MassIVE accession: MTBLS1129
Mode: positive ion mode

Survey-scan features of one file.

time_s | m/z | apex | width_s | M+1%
415 | 240.099 | 6.6e3 | 2 | -
415 | 438.302 | 3.8e3 | 3 | -
416 | 255.942 | 5.5e3 | 6 | -
416 | 73.531 | 3.9e3 | 31 | -
416 | 312.360 | 9.0e3 | 3 | -
416 | 125.083 | 7.2e3 | 21 | -
416 | 400.267 | 6.3e3 | 4 | -
417 | 217.104 | 6.0e3 | 29 | -
417 | 788.608 | 5.4e3 | 5 | -
417 | 400.379 | 7.0e3 | 4 | 26
417 | 185.113 | 6.4e3 | 30 | -
417 | 184.002 | 6.3e3 | 3 | -
417 | 372.275 | 4.0e3 | 4 | 33
417 | 99.512 | 8.8e3 | 30 | -
417 | 627.533 | 6.4e3 | 30 | -
417 | 603.532 | 6.0e3 | 30 | -
417 | 450.290 | 5.4e3 | 7 | -
418 | 149.081 | 3.9e3 | 27 | -
418 | 309.203 | 1.1e4 | 3 | -
418 | 225.911 | 9.4e3 | 23 | -
418 | 478.328 | 2.0e4 | 4 | 23
418 | 399.769 | 1.6e4 | 28 | -
418 | 412.777 | 6.3e3 | 23 | -
418 | 574.386 | 4.3e3 | 4 | -
418 | 548.295 | 3.8e3 | 3 | 29
418 | 297.240 | 3.8e3 | 4 | -
418 | 100.510 | 3.8e3 | 30 | -
419 | 343.285 | 7.5e3 | 7 | -
419 | 184.984 | 7.0e3 | 29 | -
419 | 413.273 | 5.5e3 | 9 | -
419 | 371.765 | 6.2e3 | 27 | -
419 | 362.236 | 4.3e3 | 3 | -
419 | 605.550 | 7.1e3 | 32 | -
420 | 508.340 | 6.6e3 | 3 | 23
420 | 441.188 | 9.3e3 | 3 | -
420 | 516.346 | 5.8e3 | 3 | -
420 | 778.530 | 5.4e3 | 2 | -
420 | 644.495 | 4.2e3 | 3 | -
420 | 780.549 | 2.5e4 | 2 | 34
420 | 867.540 | 1.5e4 | 2 | 49
420 | 804.547 | 1.3e4 | 2 | -
420 | 572.366 | 1.3e4 | 2 | -
420 | 448.290 | 1.0e4 | 2 | -
420 | 752.518 | 8.4e3 | 3 | -
420 | 828.549 | 8.2e3 | 2 | 47
420 | 798.536 | 7.4e3 | 2 | -
420 | 832.583 | 6.7e3 | 4 | 46
420 | 893.550 | 6.4e3 | 2 | -
420 | 807.569 | 6.0e3 | 6 | -
420 | 768.578 | 5.8e3 | 2 | -
420 | 399.215 | 5.6e3 | 2 | -
420 | 329.159 | 4.3e3 | 2 | -
420 | 854.563 | 4.3e3 | 2 | -
420 | 605.247 | 4.2e3 | 3 | -
421 | 338.342 | 1.0e4 | 2 | -
421 | 151.034 | 6.9e3 | 16 | -
421 | 566.275 | 2.9e4 | 2 | 27
421 | 529.254 | 1.1e4 | 3 | 52
421 | 583.267 | 7.7e3 | 3 | 23
421 | 588.260 | 7.4e3 | 3 | -
421 | 302.615 | 7.1e3 | 3 | -
421 | 495.237 | 5.3e3 | 4 | -
421 | 640.426 | 4.7e3 | 3 | 70
421 | 542.262 | 4.0e3 | 2 | -
421 | 600.465 | 3.8e3 | 3 | -
421 | 536.242 | 3.8e3 | 3 | -
421 | 760.930 | 2.4e4 | 2 | 71
421 | 550.387 | 2.3e4 | 2 | 26
421 | 518.254 | 2.2e4 | 4 | -
421 | 520.774 | 1.6e4 | 3 | 16
421 | 290.140 | 1.4e4 | 4 | -
421 | 512.283 | 1.3e4 | 3 | 59
421 | 705.584 | 1.1e4 | 9 | 28
421 | 271.980 | 8.4e3 | 4 | -
421 | 752.939 | 7.5e3 | 2 | 90
421 | 501.527 | 6.8e3 | 2 | -
421 | 279.612 | 6.3e3 | 4 | -
421 | 281.151 | 5.6e3 | 4 | -
421 | 367.184 | 5.6e3 | 3 | 43
421 | 479.245 | 5.6e3 | 3 | -
421 | 577.245 | 5.1e3 | 3 | -
421 | 579.267 | 4.7e3 | 3 | -
421 | 770.909 | 4.4e3 | 3 | 58
421 | 620.199 | 4.0e3 | 3 | -
421 | 268.626 | 3.9e3 | 4 | -
422 | 273.163 | 2.4e4 | 4 | -
422 | 421.271 | 2.4e4 | 4 | 21
422 | 261.650 | 2.1e4 | 4 | -
422 | 500.244 | 1.7e4 | 4 | -
422 | 940.530 | 1.3e4 | 4 | 47
422 | 958.539 | 1.2e4 | 3 | 42
422 | 486.776 | 1.1e4 | 2 | -
422 | 252.649 | 9.9e3 | 3 | 38
422 | 443.251 | 8.6e3 | 4 | -
422 | 459.217 | 7.9e3 | 4 | 21
422 | 503.292 | 6.9e3 | 4 | 39
422 | 769.912 | 5.3e3 | 3 | 91
422 | 262.156 | 5.2e3 | 3 | -
422 | 744.582 | 4.9e3 | 5 | -
422 | 993.597 | 4.8e3 | 2 | 84
422 | 510.283 | 4.0e3 | 2 | -
422 | 519.250 | 3.8e3 | 4 | -
422 | 482.946 | 3.1e4 | 2 | -
422 | 485.152 | 1.8e4 | 2 | -
422 | 940.537 | 1.2e4 | 3 | 51
422 | 487.905 | 1.1e4 | 2 | -
422 | 464.703 | 1.1e4 | 2 | -
422 | 341.639 | 6.4e3 | 2 | -
422 | 790.942 | 3.8e3 | 3 | 71
423 | 781.950 | 1.1e4 | 3 | 86
423 | 491.793 | 7.6e3 | 3 | 58
423 | 773.963 | 4.4e3 | 3 | 94
423 | 531.307 | 2.3e4 | 3 | 55
423 | 500.799 | 1.0e4 | 3 | -
423 | 522.556 | 8.3e3 | 2 | -
423 | 177.956 | 6.0e3 | 7 | -
423 | 532.809 | 4.9e3 | 3 | 56
423 | 184.072 | 2.5e4 | 4 | -
423 | 294.187 | 2.1e4 | 3 | 46
423 | 528.910 | 2.0e4 | 3 | -
423 | 273.670 | 1.6e4 | 3 | 41
423 | 311.164 | 1.2e4 | 3 | 39
423 | 794.991 | 1.0e4 | 3 | 84
423 | 533.306 | 9.1e3 | 3 | 31
423 | 388.204 | 4.3e3 | 4 | -
423 | 514.625 | 4.1e3 | 2 | -
423 | 314.027 | 4.1e3 | 4 | -
423 | 550.285 | 4.0e3 | 3 | 65
424 | 282.673 | 3.3e4 | 4 | 27
424 | 281.834 | 3.3e4 | 3 | -
424 | 805.026 | 3.2e4 | 3 | 94
424 | 552.332 | 2.3e4 | 3 | 47
424 | 530.373 | 1.9e4 | 3 | -
424 | 311.160 | 1.2e4 | 4 | 36
424 | 541.293 | 1.2e4 | 4 | 46
424 | 291.170 | 1.1e4 | 4 | -
424 | 527.601 | 1.1e4 | 3 | -
424 | 797.035 | 7.2e3 | 3 | 109
424 | 272.659 | 5.8e3 | 4 | -
424 | 240.099 | 3.8e3 | 3 | -
424 | 535.857 | 2.2e4 | 3 | 34
424 | 535.357 | 2.0e4 | 3 | 37
424 | 554.332 | 1.3e4 | 3 | 65
424 | 291.645 | 8.4e3 | 3 | 42
424 | 375.213 | 8.1e3 | 3 | 57
424 | 839.523 | 6.7e3 | 3 | 84
424 | 312.161 | 5.4e3 | 4 | -
424 | 510.768 | 4.2e3 | 3 | 51
424 | 814.014 | 4.0e3 | 2 | 88
424 | 571.304 | 3.8e3 | 3 | -
424 | 808.027 | 1.2e4 | 2 | 69
424 | 592.346 | 1.2e4 | 4 | 34
424 | 442.388 | 1.1e4 | 3 | 25
424 | 303.192 | 1.0e4 | 4 | 44
424 | 626.301 | 9.3e3 | 4 | 25
424 | 370.366 | 7.1e3 | 5 | 23
424 | 585.828 | 4.3e3 | 3 | 52
424 | 512.412 | 4.1e3 | 3 | -
425 | 546.777 | 3.0e4 | 3 | -
425 | 625.312 | 1.6e4 | 3 | -
425 | 600.401 | 1.5e4 | 3 | 29
425 | 332.625 | 7.2e3 | 4 | 35
425 | 630.303 | 5.8e3 | 4 | -
425 | 512.419 | 3.9e3 | 4 | -
425 | 646.277 | 1.7e4 | 5 | 48
425 | 323.638 | 1.6e4 | 4 | 32
425 | 614.337 | 8.5e3 | 3 | 31
425 | 315.648 | 6.3e3 | 4 | 42
425 | 546.899 | 5.6e3 | 1 | -
425 | 622.384 | 4.1e3 | 3 | -
425 | 631.327 | 2.4e4 | 3 | 25
425 | 396.383 | 4.8e3 | 3 | 32
425 | 661.448 | 3.8e3 | 5 | 79
426 | 468.391 | 5.6e3 | 3 | -
426 | 376.317 | 3.9e3 | 3 | -
426 | 429.319 | 4.6e3 | 3 | -
427 | 478.332 | 8.1e3 | 2 | -
427 | 143.957 | 5.6e3 | 2 | -
427 | 142.978 | 1.1e4 | 7 | -
427 | 496.340 | 4.3e3 | 5 | -
427 | 297.241 | 5.0e3 | 4 | -
427 | 385.290 | 4.6e3 | 4 | 30
428 | 84.959 | 1.3e4 | 8 | -
428 | 441.297 | 1.2e4 | 3 | 22
428 | 475.279 | 5.4e3 | 7 | -
428 | 724.531 | 4.8e3 | 4 | -
428 | 112.977 | 4.3e3 | 8 | -
428 | 530.320 | 2.7e4 | 3 | 24
428 | 273.646 | 1.3e4 | 3 | -
428 | 490.329 | 1.1e4 | 3 | 24
428 | 367.319 | 9.8e3 | 4 | 33
428 | 503.243 | 7.2e3 | 3 | -
428 | 508.572 | 4.4e3 | 2 | -
428 | 724.523 | 4.9e3 | 3 | -
428 | 425.266 | 2.5e4 | 3 | 22
428 | 403.283 | 1.4e4 | 3 | 28
428 | 419.257 | 3.8e3 | 6 | -
429 | 454.388 | 1.5e4 | 3 | -
429 | 97.990 | 1.2e4 | 9 | -
429 | 214.917 | 9.0e3 | 7 | -
